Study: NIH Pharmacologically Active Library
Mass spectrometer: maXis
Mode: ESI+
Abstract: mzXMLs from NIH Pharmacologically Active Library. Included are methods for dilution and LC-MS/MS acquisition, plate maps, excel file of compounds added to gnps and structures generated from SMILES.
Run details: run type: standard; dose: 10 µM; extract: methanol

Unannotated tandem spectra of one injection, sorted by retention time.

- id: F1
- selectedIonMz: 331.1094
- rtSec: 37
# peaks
243.0312: 100 | 242.0248: 69
245.0296: 48 | 173.9842: 46
244.0214: 32 | 199.9989: 30
208.0604: 24 | 331.1094: 23
179.0275: 19 | 232.0211: 18
201.0000: 16 | 78.0059: 13
259.0286: 13 | 244.9607: 12
175.9838: 12 | 263.8571: 12
92.0564: 11 | 172.0889: 11

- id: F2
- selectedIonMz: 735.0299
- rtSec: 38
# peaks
242.0208: 100 | 244.0187: 77
243.0234: 31 | 246.0194: 24
362.9879: 21 | 207.0539: 20
222.0246: 16 | 361.0111: 15
392.8777: 14 | 247.0282: 13
209.8355: 13 | 154.1183: 11
567.7275: 11 | 265.0975: 11
344.7343: 11 | 363.9984: 11
209.0491: 11 | 220.7985: 11

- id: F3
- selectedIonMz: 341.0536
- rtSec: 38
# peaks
244.0198: 100 | 201.9994: 82
246.0169: 64 | 245.0232: 61
175.9814: 36 | 203.9917: 28
205.0026: 25 | 204.1201: 24
209.0482: 24 | 206.0457: 21
247.0203: 21 | 98.8793: 20
176.9926: 19 | 177.9749: 19
226.9000: 19 | 158.8036: 19
172.0722: 18 | 186.9629: 18

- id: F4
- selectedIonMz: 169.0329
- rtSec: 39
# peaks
139.0208: 100 | 141.0125: 93
100.0136: 67 | 139.9344: 64
145.0759: 64 | 161.9598: 57
150.0906: 55 | 103.0533: 54
81.1020: 53 | 123.0162: 53
158.0325: 53 | 138.0118: 47
160.9735: 46 | 165.0214: 46
129.0375: 45 | 158.9760: 45
166.0395: 45

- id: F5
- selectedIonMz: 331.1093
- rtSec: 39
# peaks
242.0233: 100 | 243.0305: 99
244.0235: 64 | 173.9828: 51
245.0294: 43 | 230.0254: 42
232.0162: 36 | 175.9828: 34
206.0476: 34 | 200.0020: 26
174.9883: 23 | 246.0164: 22
179.0185: 19 | 244.0512: 16
166.0277: 16 | 207.0581: 15
199.9733: 15 | 208.0596: 14

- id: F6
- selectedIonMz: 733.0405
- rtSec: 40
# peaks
242.0256: 100 | 244.0187: 83
245.1929: 18 | 362.9980: 18
222.1083: 17 | 200.0070: 15
377.8447: 15 | 481.7920: 14
246.0181: 14 | 263.1046: 14
444.8060: 14 | 243.0162: 13
337.9654: 13 | 516.7380: 13
327.0162: 12 | 331.0671: 12
520.0552: 11 | 228.1226: 11

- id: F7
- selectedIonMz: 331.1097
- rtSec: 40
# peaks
243.0316: 100 | 242.0233: 53
244.0243: 28 | 245.0266: 26
199.9973: 24 | 201.9949: 19
173.9837: 18 | 208.0494: 17
230.0329: 17 | 175.9826: 15
91.1023: 13 | 274.1633: 12
76.0444: 11 | 258.0448: 11
246.0251: 11 | 209.0583: 10
82.0872: 10 | 203.0103: 10

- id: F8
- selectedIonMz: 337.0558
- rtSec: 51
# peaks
242.0271: 100 | 199.9955: 64
206.0502: 63 | 247.0349: 37
257.2682: 37 | 215.9869: 34
224.0373: 34 | 278.1023: 34
179.9569: 33 | 245.0275: 27
202.9988: 26 | 244.0168: 26
173.9864: 25 | 243.1711: 14
243.0376: 10

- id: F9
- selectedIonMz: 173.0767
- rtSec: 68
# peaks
138.9503: 100 | 101.9328: 20

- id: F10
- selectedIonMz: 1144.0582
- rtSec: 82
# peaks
223.0405: 100 | 943.9802: 38
219.0577: 34 | 255.7321: 34
677.6854: 34 | 224.0436: 33
941.0661: 33 | 738.9003: 31
345.8412: 25 | 944.9473: 25
943.9196: 21 | 768.7084: 20
222.8357: 19 | 168.1942: 19
950.0937: 19 | 739.8582: 10
944.9993: 9 | 944.6719: 8

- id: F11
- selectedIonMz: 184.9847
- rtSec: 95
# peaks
116.9710: 100 | 94.0726: 43
126.9634: 39 | 132.9416: 36
100.9305: 33 | 132.9692: 32
114.9559: 29 | 97.9692: 28
98.9606: 26 | 165.0518: 26
101.9408: 25 | 118.9637: 22

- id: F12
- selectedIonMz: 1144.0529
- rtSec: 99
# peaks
223.0444: 100 | 943.9921: 52
224.0435: 31 | 525.8809: 27
770.2590: 23 | 95.8843: 22
223.0940: 21 | 946.0172: 20
944.9829: 20 | 945.9499: 20
295.0006: 15 | 223.2575: 6
